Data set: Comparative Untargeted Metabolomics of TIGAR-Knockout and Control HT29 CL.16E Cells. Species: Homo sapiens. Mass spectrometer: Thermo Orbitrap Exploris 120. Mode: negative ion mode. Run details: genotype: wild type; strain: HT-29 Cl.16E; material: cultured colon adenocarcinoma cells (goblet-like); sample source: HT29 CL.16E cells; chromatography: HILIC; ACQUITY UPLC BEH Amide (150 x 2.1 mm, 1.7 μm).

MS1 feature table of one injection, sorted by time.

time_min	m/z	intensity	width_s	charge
0.91	409.3108	2.0e6	2	1
0.91	385.2526	8.7e5	2	1
0.92	139.0765	3.8e6	3	-
0.92	213.0517	3.0e6	6	1
0.92	1045.2190	5.4e5	2	1
0.92	641.3654	5.3e5	2	1
0.92	215.0925	5.3e5	7	-
0.92	305.2488	4.4e5	4	-
0.92	981.2072	1.6e6	2	1
0.92	933.1897	6.6e5	2	1
0.92	154.9474	4.6e5	12	-
0.93	917.1948	2.7e6	2	1
0.93	805.1651	1.8e6	2	1
0.93	869.1774	1.3e6	2	1
0.93	827.1591	4.8e5	2	-
0.93	853.1824	5.0e6	2	1
0.93	741.1526	2.5e6	2	1
0.93	267.2330	2.4e6	2	-
0.93	250.1449	1.3e6	3	1
0.93	366.0300	8.3e5	3	1
0.93	170.9969	7.5e5	3	-
0.93	528.2730	7.0e5	2	1
0.93	763.1463	6.0e5	2	1
0.93	279.2330	4.0e6	2	1
0.93	269.2486	3.2e6	2	1
0.93	119.0170	2.2e6	6	-
0.93	677.1399	2.1e6	2	1
0.93	699.1340	8.3e5	2	-
0.93	244.1377	7.1e5	3	-
0.93	615.1399	5.3e5	2	-
0.94	122.9758	4.3e6	1	-
0.94	223.0284	1.8e6	3	-
0.94	239.0597	9.4e5	3	-
0.94	149.0096	5.0e5	2	-
0.94	613.1277	1.9e6	2	-
0.94	165.0408	1.0e6	2	-
0.94	605.4061	9.4e5	2	1
0.94	91.0220	7.5e5	2	-
0.94	99.0088	7.1e5	2	-
0.94	579.1386	5.5e5	2	1
0.94	571.1086	4.8e5	1	-
0.94	268.2364	4.5e5	2	-
0.94	551.1271	4.4e5	2	-
0.95	535.1325	1.8e6	2	1
0.95	515.1260	1.1e6	1	1
0.95	635.1214	9.6e5	2	1
0.95	635.1624	8.8e5	2	-
0.95	549.1151	8.6e5	1	-
0.95	506.2887	5.8e5	3	1
0.95	313.0785	4.9e5	2	-
0.95	526.2574	4.7e5	3	-
0.95	203.0822	4.7e5	4	-
0.95	475.1134	4.5e5	1	-
0.95	80.9168	4.8e6	2	-
0.95	533.1202	3.8e6	2	1
0.95	341.2691	1.3e6	2	1
0.95	471.1196	1.3e6	2	-
0.95	451.1133	9.8e5	1	-
0.95	234.9652	8.8e5	5	-
0.95	571.1499	6.6e5	2	-
0.95	277.2173	5.6e5	2	-
0.95	407.2950	5.3e5	2	-
0.95	569.3079	4.6e5	1	-
0.95	466.9878	4.5e5	1	-
0.95	464.9908	4.5e5	2	-
0.96	342.2465	1.1e6	2	1
0.96	697.3916	2.0e6	2	1
0.96	239.2017	1.0e6	2	-
0.96	507.1372	4.8e5	2	-
0.97	76.9700	3.7e6	1	-
0.97	232.9681	2.4e6	6	-
0.97	152.0353	1.9e6	2	1
0.97	135.9710	4.9e5	12	-
0.97	605.3768	4.7e5	1	-
0.97	114.9582	4.6e5	19	-
0.97	225.1860	1.1e6	2	1
0.97	385.2525	1.0e6	2	1
0.97	121.0295	9.1e5	16	-
0.97	87.0087	4.7e6	1	-
0.97	443.2472	9.3e5	2	1
0.97	468.2882	8.6e5	2	1
0.97	279.9689	4.4e5	4	-
0.98	79.9573	7.4e5	5	-
0.98	284.2232	6.0e5	2	-
0.98	553.2487	4.9e5	2	-
0.99	205.1598	1.7e6	2	1
0.99	228.0069	1.5e6	6	-
0.99	213.1860	9.1e5	2	-
0.99	230.0040	5.7e5	6	-
1.00	381.1914	6.2e5	2	1
1.00	80.9652	1.6e6	6	-
1.00	343.1698	1.2e6	3	1
1.00	271.0758	4.3e5	2	-
1.01	199.1704	3.3e6	2	1
1.01	555.2729	1.1e6	2	1
1.01	220.0285	8.4e5	2	-
1.01	194.9058	5.0e5	1	-
1.01	166.0509	4.6e5	2	-
1.02	398.1039	6.7e5	4	-
1.02	346.1169	5.4e5	4	-
1.02	499.3649	4.3e5	3	-
1.02	541.1901	2.0e6	2	1
1.02	139.9381	8.0e5	40	-
1.02	511.3044	7.1e5	2	-
1.02	268.0980	6.9e5	2	-
1.02	319.0161	6.5e5	4	-
1.02	505.2133	6.4e5	2	-
1.02	437.2401	6.3e5	2	-
1.02	226.0357	5.2e5	2	-
1.02	410.2212	4.8e6	2	1
1.02	289.1017	4.7e6	2	1
1.02	336.3273	4.7e6	2	1
1.02	79.9573	3.0e6	1	-
1.02	256.1919	2.9e6	1	-
1.02	255.1139	2.8e6	2	1
1.02	515.3508	2.3e6	2	1
1.02	199.0612	2.2e6	8	1
1.02	297.2436	1.9e6	4	-
1.02	81.9720	1.5e6	1	-
1.02	417.2503	1.4e6	1	-
1.02	572.4817	1.4e6	2	1
1.02	181.0507	1.2e6	3	-
1.02	277.0961	1.1e6	3	-
1.02	417.3370	1.0e6	2	1
1.02	143.0714	1.0e6	2	-
1.02	536.5049	9.7e5	2	1
1.02	738.5080	9.5e5	2	-
1.02	171.0663	8.9e5	2	-
1.02	157.0506	7.8e5	5	-
1.02	230.0459	7.7e5	2	-
1.02	740.5241	7.1e5	2	1
1.02	269.1028	6.8e5	2	-
1.02	479.2776	6.4e5	4	-
1.02	457.1501	6.0e5	3	-
1.02	256.0205	5.9e5	1	-
1.02	477.2621	5.8e5	4	-
1.02	402.0892	5.7e5	3	-
1.02	397.2261	5.5e5	2	-
1.02	570.4658	5.1e5	2	-
1.02	288.1276	5.1e5	2	-
1.02	112.0153	5.0e5	3	-
1.02	185.0455	5.0e5	2	-
1.02	164.0023	4.9e5	2	-
1.02	684.4607	4.8e5	2	-
1.02	321.0916	4.7e5	4	-
1.02	395.2434	4.6e5	2	-
1.02	224.0929	4.6e5	3	-
1.02	204.0666	4.6e5	5	-
1.02	168.0666	4.5e5	2	-
1.02	227.1038	4.5e5	2	-
1.02	182.0208	4.5e5	2	-
1.02	425.2576	4.4e5	3	-
1.03	519.2519	4.7e6	2	1
1.03	269.2123	4.7e6	2	1
1.03	310.1410	4.0e6	3	1
1.03	479.3741	3.4e6	2	1
1.03	526.2810	3.0e6	2	1
1.03	282.2803	2.9e6	2	1
1.03	323.1157	2.1e6	2	2
1.03	503.2812	2.0e6	1	1
1.03	248.0347	1.5e6	2	-
1.03	209.0950	1.5e6	2	-
1.03	187.0975	1.4e6	2	-
1.03	239.1037	1.1e6	2	-
1.03	127.0765	1.1e6	2	-
1.03	295.2279	1.1e6	2	-
1.03	558.2559	1.0e6	2	1
1.03	276.0297	9.7e5	5	-
1.03	101.0608	8.9e5	2	-
1.03	419.3526	8.5e5	1	-
1.03	312.1566	7.1e5	2	-
1.03	345.1853	6.9e5	1	-
1.03	301.1661	6.7e5	2	-
1.03	268.6005	6.3e5	2	-
1.03	565.2570	6.1e5	1	2
1.03	271.2279	6.0e5	2	-
1.03	300.0396	5.6e5	2	-
1.03	295.1300	5.4e5	1	-
1.03	119.0350	5.0e5	3	-
1.03	353.1999	4.9e5	4	-
1.03	497.2883	4.8e5	2	-
1.03	74.0070	4.8e5	2	-
1.03	967.5575	4.7e5	1	-
1.03	366.1667	4.3e5	2	-
1.03	192.0489	4.5e6	1	1
1.03	311.1687	3.8e6	3	1
1.03	80.9743	3.4e6	2	-
1.03	241.1194	3.4e6	2	1
1.03	483.2733	2.9e6	2	1
1.03	337.3113	2.6e6	2	1
1.03	866.5381	2.5e6	2	1
1.03	447.0900	2.2e6	2	1
1.03	350.3059	2.1e6	1	1
1.03	352.3215	1.7e6	2	1
1.03	248.0800	1.7e6	12	-
1.03	95.9761	1.5e6	2	-
1.03	265.1480	1.5e6	3	1
1.03	712.4925	1.3e6	2	1
1.03	331.2676	1.3e6	2	-
1.03	208.0649	1.2e6	2	-
